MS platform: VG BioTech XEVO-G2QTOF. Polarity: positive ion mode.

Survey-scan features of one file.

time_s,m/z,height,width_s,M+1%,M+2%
698,565.154,2.3e2,6,-,-
698,251.187,2.1e2,14,-,-
698,464.430,1.8e2,6,-,-
698,468.777,1.7e2,12,-,-
698,275.121,1.7e2,7,-,-
699,367.183,2.3e2,10,-,-
699,363.151,2.2e2,11,-,-
699,200.129,1.3e2,18,-,-
699,111.091,1.2e2,8,-,-
700,246.121,2.6e2,6,-,-
700,534.322,2.3e2,6,-,-
700,490.803,1.7e2,14,52,-
700,321.130,1.5e2,6,-,-
700,501.852,1.2e2,5,-,-
700,171.153,1.9e2,8,-,-
701,153.135,3.1e2,4,-,-
701,158.115,2.9e2,8,-,-
701,202.182,2.8e2,3,-,-
701,897.618,2.2e2,6,-,-
701,142.099,1.6e2,7,-,-
701,422.310,1.4e2,7,-,-
701,523.855,1.2e2,3,-,-
702,225.170,3.5e2,9,-,-
702,242.289,2.6e2,3,-,-
702,766.527,2.6e2,4,-,-
702,279.097,1.9e2,10,-,-
702,457.317,1.8e2,6,-,-
702,526.229,3.4e2,6,-,-
702,135.079,3.3e2,16,-,-
702,985.642,2.5e2,5,84,-
702,413.172,2.4e2,6,-,-
702,254.150,2.2e2,6,-,-
702,114.091,1.7e2,12,-,-
702,413.292,1.7e2,7,-,-
702,701.570,1.4e2,4,-,-
702,635.445,1.2e2,10,-,-
703,102.074,2.0e2,8,-,-
703,207.157,1.8e2,5,-,-
703,369.209,1.7e2,5,-,-
703,546.397,1.7e2,5,-,-
703,502.355,1.2e2,4,-,-
703,102.092,1.2e2,24,-,-
703,122.925,1.1e2,8,-,-
703,420.328,1.1e2,7,-,-
703,284.324,1.1e2,5,-,-
704,458.284,1.9e2,4,-,-
704,525.245,1.9e2,9,-,-
704,226.174,1.8e2,6,-,-
704,420.308,1.7e2,6,-,-
704,545.394,1.6e2,5,-,-
704,152.106,1.4e2,7,-,-
704,191.953,1.3e2,6,-,-
704,409.171,1.2e2,6,-,-
704,663.442,1.1e2,7,-,-
704,233.077,3.1e2,4,-,-
704,565.153,2.7e2,16,-,-
704,242.279,2.1e2,5,-,-
704,267.100,1.4e2,7,-,-
704,347.186,1.4e2,19,-,-
705,365.170,3.7e2,11,-,-
705,254.162,1.8e2,6,-,-
705,399.184,1.5e2,6,-,-
705,429.246,1.5e2,5,-,-
705,182.195,1.4e2,8,-,-
705,184.984,1.4e2,13,-,-
705,279.092,1.3e2,8,-,-
706,235.182,3.1e2,6,-,-
706,429.233,2.5e2,6,-,-
706,236.148,2.3e2,7,-,-
706,633.282,1.8e2,5,-,-
706,200.165,1.8e2,6,-,-
706,337.213,1.7e2,7,-,-
706,102.090,1.2e2,6,-,-
707,236.141,3.5e2,14,-,-
707,809.530,2.2e2,9,-,-
707,425.148,1.5e2,9,-,-
707,677.448,1.4e2,8,-,-
707,453.207,1.3e2,4,-,-
708,678.467,1.2e2,6,-,-
708,236.964,2.2e2,8,-,-
708,701.420,1.2e2,8,-,-
709,226.178,2.5e2,12,-,-
709,254.159,2.1e2,9,-,-
709,111.019,1.9e2,9,-,-
709,170.094,1.7e2,12,-,-
709,233.073,1.6e2,12,-,-
709,731.132,1.2e2,8,-,-
709,236.136,1.1e2,5,-,-
709,112.089,1.9e2,13,-,-
709,766.536,1.7e2,4,-,-
710,353.214,2.1e2,3,-,-
710,369.202,1.5e2,6,-,-
710,334.053,1.3e2,8,-,-
710,897.443,1.3e2,5,-,-
710,837.499,1.1e2,7,-,-
711,613.480,3.7e2,4,-,-
711,254.154,3.1e2,9,-,-
711,231.102,2.7e2,3,-,-
711,187.128,2.4e2,10,-,-
711,728.173,1.2e2,4,-,-
711,792.553,3.1e2,6,-,-
711,367.182,2.9e2,6,-,-
711,816.491,2.3e2,7,-,-
711,747.400,2.3e2,8,-,-
711,142.095,1.1e2,12,-,-
712,149.024,1.3e2,4,-,-
713,234.965,2.6e2,6,-,-
713,788.428,1.8e2,9,-,-
713,143.124,1.5e2,6,-,-
715,231.098,2.8e2,11,-,-
715,202.178,2.1e2,4,-,-
715,769.367,1.7e2,7,-,-
715,347.181,1.6e2,12,-,-
715,179.066,1.1e2,13,-,-
716,236.141,2.0e2,4,-,-
716,136.020,1.7e2,16,-,-
716,526.229,1.4e2,4,-,-
716,130.124,1.3e2,7,-,-
716,103.955,1.2e2,9,-,-
717,354.403,3.7e2,3,-,-
717,504.809,3.5e2,10,-,-
717,482.787,1.5e2,9,-,-
717,1057.709,1.2e2,8,-,-
717,765.512,1.9e2,8,-,-
717,191.958,1.2e2,8,-,-
718,527.328,2.6e2,8,-,-
718,537.863,2.3e2,8,-,-
718,838.546,2.1e2,6,-,-
718,337.211,1.8e2,6,-,-
718,409.178,1.6e2,3,-,-
718,415.187,1.6e2,4,-,-
718,251.183,1.6e2,12,-,-
718,971.641,1.4e2,11,-,-
718,482.796,1.4e2,5,-,-
718,485.341,1.2e2,7,-,-
719,838.566,3.2e2,11,-,-
719,254.152,3.0e2,12,-,-
719,493.843,2.8e2,8,44,-
719,182.191,2.5e2,12,-,-
719,663.468,2.1e2,8,-,-
719,1015.667,2.0e2,3,-,-
719,904.696,2.0e2,5,-,-
719,860.672,1.9e2,6,-,-
719,233.085,1.7e2,6,-,-
719,347.191,1.5e2,10,-,-
719,677.463,1.4e2,6,-,-
719,483.289,1.4e2,6,-,-
719,198.149,1.4e2,8,-,-
719,351.188,3.4e2,5,-,-
719,242.283,3.1e2,13,-,-
719,927.633,2.7e2,6,-,-
719,538.359,2.6e2,7,-,-
719,883.611,2.1e2,7,-,-
719,353.208,2.1e2,12,-,-
719,103.130,1.6e2,6,-,-
719,471.831,1.2e2,6,-,-
720,505.300,3.4e2,8,-,-
720,772.616,3.2e2,5,-,-
720,684.564,2.1e2,6,-,-
720,751.514,1.5e2,7,-,-
721,728.597,2.5e2,5,-,-
721,1013.677,2.3e2,4,-,-
721,640.528,1.8e2,9,-,-
721,721.484,1.2e2,10,-,-
722,482.297,3.2e2,9,-,-
722,837.545,3.1e2,4,-,-
722,596.508,3.0e2,9,-,-
722,707.503,2.2e2,5,-,-
722,970.672,2.2e2,7,-,-
722,641.537,1.9e2,7,-,-
722,202.176,1.6e2,6,-,-
722,350.181,1.2e2,8,-,-
722,750.548,1.2e2,6,-,-
723,529.391,3.7e2,8,-,-
723,618.433,2.1e2,8,-,-
723,379.154,1.8e2,5,-,-
723,279.098,1.8e2,9,-,-
723,143.126,1.7e2,6,-,-
723,575.412,1.3e2,5,-,-
723,728.572,1.2e2,8,-,-
723,399.201,1.2e2,9,-,-
723,385.196,1.1e2,4,-,-
724,441.326,2.3e2,5,-,-
724,552.485,1.8e2,6,-,-
724,122.923,1.7e2,5,-,-
724,235.184,1.6e2,5,-,-
724,794.534,2.8e2,3,-,-
724,122.927,1.6e2,8,-,-
724,552.496,1.4e2,6,-,-
724,425.157,1.4e2,6,-,-
725,236.961,3.0e2,18,-,-
725,284.330,2.8e2,8,-,-
725,275.125,2.0e2,5,-,-
725,574.409,1.6e2,5,-,-
725,235.135,1.3e2,3,-,-
725,428.997,1.2e2,4,-,-
725,1013.694,1.2e2,3,-,-
725,508.463,1.1e2,6,-,-
725,182.190,1.8e2,10,-,-
725,353.214,1.8e2,8,-,-
725,415.182,1.7e2,8,-,-
725,279.093,1.2e2,4,-,-
725,139.913,1.1e2,9,-,-
726,233.079,2.7e2,23,-,-
726,170.095,2.4e2,7,-,-
726,925.635,2.3e2,3,-,-
726,574.431,1.4e2,6,-,-
726,200.131,1.3e2,7,-,-
726,837.600,1.2e2,4,-,-
726,273.164,1.2e2,3,-,-
726,573.405,3.1e2,4,-,-
726,466.344,3.1e2,4,-,-
726,565.151,1.9e2,6,-,-
726,765.518,1.2e2,8,-,-
727,353.204,3.5e2,6,-,-
727,705.476,2.8e2,3,-,-
728,311.121,1.2e2,7,-,-
728,102.093,1.1e2,5,-,-
728,207.161,2.4e2,10,-,-
728,363.155,2.3e2,6,-,-
728,399.192,1.9e2,10,-,-
728,111.020,1.8e2,11,-,-
729,146.983,2.9e2,6,-,-
729,149.022,1.3e2,10,-,-
731,235.178,2.3e2,6,-,-
731,837.583,1.2e2,7,-,-
731,135.079,2.5e2,23,-,-
731,136.020,2.4e2,3,-,-
731,336.205,1.9e2,5,-,-
731,565.162,1.6e2,12,-,-
731,347.185,1.4e2,13,-,-
731,184.137,1.3e2,7,-,-
731,467.341,1.2e2,5,-,-
732,158.117,2.3e2,15,-,-
732,187.124,1.9e2,12,-,-
732,102.073,1.7e2,13,-,-
732,541.212,1.5e2,6,-,-
732,441.268,1.2e2,6,-,-
733,170.091,1.6e2,3,-,-
733,121.063,1.9e2,6,-,-
733,526.230,1.7e2,4,-,-
733,815.507,1.4e2,9,-,-
733,251.187,1.2e2,15,-,-
733,86.081,1.2e2,8,-,-
734,236.146,2.9e2,7,-,-
734,379.150,1.2e2,8,-,-
735,233.082,3.0e2,4,-,-
735,369.196,1.5e2,2,-,-
735,184.983,1.4e2,9,-,-
735,275.992,1.3e2,8,-,-
735,122.096,1.2e2,6,-,-
735,231.095,2.7e2,7,-,-
735,399.200,2.3e2,4,-,-
735,246.115,1.3e2,8,-,-
736,353.212,2.1e2,9,-,-
736,187.128,1.6e2,14,-,-
736,273.106,1.3e2,9,-,-
736,170.095,1.6e2,7,-,-
737,202.181,2.4e2,14,-,-
737,226.177,1.9e2,6,-,-
737,284.326,1.5e2,5,-,-
737,275.130,1.5e2,12,-,-
737,235.132,1.2e2,7,-,-
737,229.143,1.2e2,8,-,-
739,128.111,1.8e2,6,-,-
739,207.158,2.7e2,11,-,-
739,275.116,1.6e2,5,-,-
739,191.957,1.4e2,5,-,-
739,279.098,1.3e2,6,-,-
739,728.173,1.1e2,8,-,-
740,365.166,2.9e2,5,-,-
740,354.417,2.3e2,8,-,-
740,184.132,1.6e2,14,-,-
740,170.100,1.3e2,7,-,-
741,240.162,2.7e2,5,-,-
741,429.248,1.7e2,7,-,-
741,103.955,1.3e2,9,-,-
742,182.189,2.3e2,3,-,-
742,233.080,1.7e2,2,-,-
742,381.174,1.3e2,4,-,-
743,235.181,2.4e2,12,-,-
743,422.300,1.3e2,10,-,-
743,102.073,1.3e2,5,-,-
743,102.090,1.1e2,3,-,-
743,354.403,2.6e2,11,-,-
743,139.917,1.5e2,8,-,-
743,379.149,1.3e2,10,-,-
744,254.157,2.3e2,7,-,-
744,363.161,2.3e2,15,-,-
745,351.195,3.2e2,16,-,-
745,347.186,2.5e2,3,-,-
745,277.106,1.5e2,5,-,-
745,198.152,1.3e2,15,-,-
745,146.976,2.4e2,7,-,-
745,236.968,2.1e2,5,-,-
745,233.073,1.9e2,8,-,-
745,142.096,1.5e2,7,-,-
745,284.326,1.3e2,3,-,-
747,569.364,2.4e2,8,-,-
747,381.165,2.2e2,5,-,-
747,429.241,1.9e2,11,-,-
747,189.052,1.5e2,4,-,-
747,366.372,1.3e2,7,-,-
747,428.997,1.3e2,4,-,-
747,182.985,1.2e2,5,-,-
747,413.163,1.2e2,7,-,-
747,112.016,1.1e2,7,-,-
748,353.205,2.7e2,9,-,-
748,538.169,1.8e2,7,-,-
748,102.076,1.4e2,6,-,-
748,589.413,1.4e2,3,-,-
748,202.173,1.3e2,10,-,-
748,537.163,2.9e2,4,-,-
748,565.149,2.0e2,4,-,-
748,536.150,1.7e2,7,-,-
748,567.158,1.4e2,7,-,-
749,189.959,2.1e2,4,-,-
749,284.322,1.5e2,2,-,-
750,536.172,3.4e2,7,-,-
750,367.181,3.0e2,7,-,-
750,321.145,1.2e2,3,-,-
750,425.156,1.7e2,2,-,-
750,121.067,1.2e2,13,-,-
751,349.173,3.1e2,6,-,-
751,187.126,1.9e2,5,-,-
751,705.130,1.6e2,10,-,-
751,331.151,1.2e2,12,-,-
751,284.339,1.1e2,5,-,-
751,558.105,3.0e2,4,-,-
751,338.341,1.5e2,8,-,-
751,765.515,1.2e2,12,-,-
752,242.284,2.3e2,8,-,-
752,275.125,2.3e2,7,-,-
752,182.987,1.5e2,2,-,-
752,255.156,1.3e2,6,-,-
752,570.367,1.2e2,5,-,-
752,143.125,2.5e2,7,-,-
752,246.117,2.2e2,3,-,-
752,381.162,1.9e2,6,-,-
752,191.960,1.8e2,13,-,-
752,102.092,1.4e2,8,-,-
753,226.185,2.6e2,5,-,-
753,347.187,1.9e2,3,-,-
753,273.171,1.5e2,7,-,-
753,189.965,1.2e2,7,-,-
753,251.185,2.2e2,5,-,-
753,399.190,1.7e2,4,-,-
753,429.003,1.4e2,5,-,-
753,409.158,1.1e2,4,-,-
755,525.237,3.5e2,5,-,-
755,365.172,3.1e2,9,-,-
755,235.180,3.1e2,8,-,-
755,677.456,1.5e2,9,-,-
755,251.178,1.5e2,6,-,-
755,527.232,1.2e2,4,-,-
755,182.195,1.1e2,7,-,-
756,236.141,3.6e2,5,-,-
756,233.079,2.1e2,8,-,-
756,111.091,1.5e2,12,-,-
756,273.162,1.3e2,8,-,-
756,337.194,1.1e2,6,-,-
756,122.924,2.5e2,5,-,-
756,142.097,1.6e2,3,-,-
756,170.097,1.2e2,5,-,-
757,182.189,2.7e2,6,-,-
757,705.122,1.4e2,3,-,-
757,369.202,1.3e2,7,-,-
757,103.131,2.0e2,9,-,-
757,200.164,1.4e2,13,-,-
757,425.156,1.4e2,4,-,-
757,212.130,1.4e2,3,-,-
757,381.170,1.3e2,9,-,-
757,114.091,1.2e2,3,-,-
758,236.962,3.7e2,6,-,-
758,198.149,2.0e2,3,-,-
758,226.181,3.0e2,4,-,-
758,236.146,2.1e2,7,-,-
758,184.131,2.1e2,4,-,-
758,541.223,1.6e2,4,-,-
759,202.180,3.6e2,11,-,-
759,441.262,1.3e2,4,-,-
759,246.122,1.3e2,3,-,-
759,149.022,1.1e2,8,-,-
759,202.175,2.1e2,6,-,-
759,122.921,1.5e2,6,-,-
759,347.186,1.4e2,4,-,-
760,351.199,2.3e2,6,-,-
760,363.158,1.9e2,4,-,-
760,187.125,1.9e2,4,-,-
760,170.097,1.7e2,2,-,-
760,331.149,1.1e2,5,-,-
760,171.153,2.6e2,4,-,-
760,365.178,2.3e2,6,-,-
760,337.209,1.6e2,3,-,-
760,191.963,1.5e2,1,-,-
760,541.214,1.3e2,7,-,-
760,633.429,1.2e2,3,-,-
761,136.019,1.3e2,6,-,-
761,247.111,1.1e2,3,-,-
762,246.118,1.4e2,4,-,-
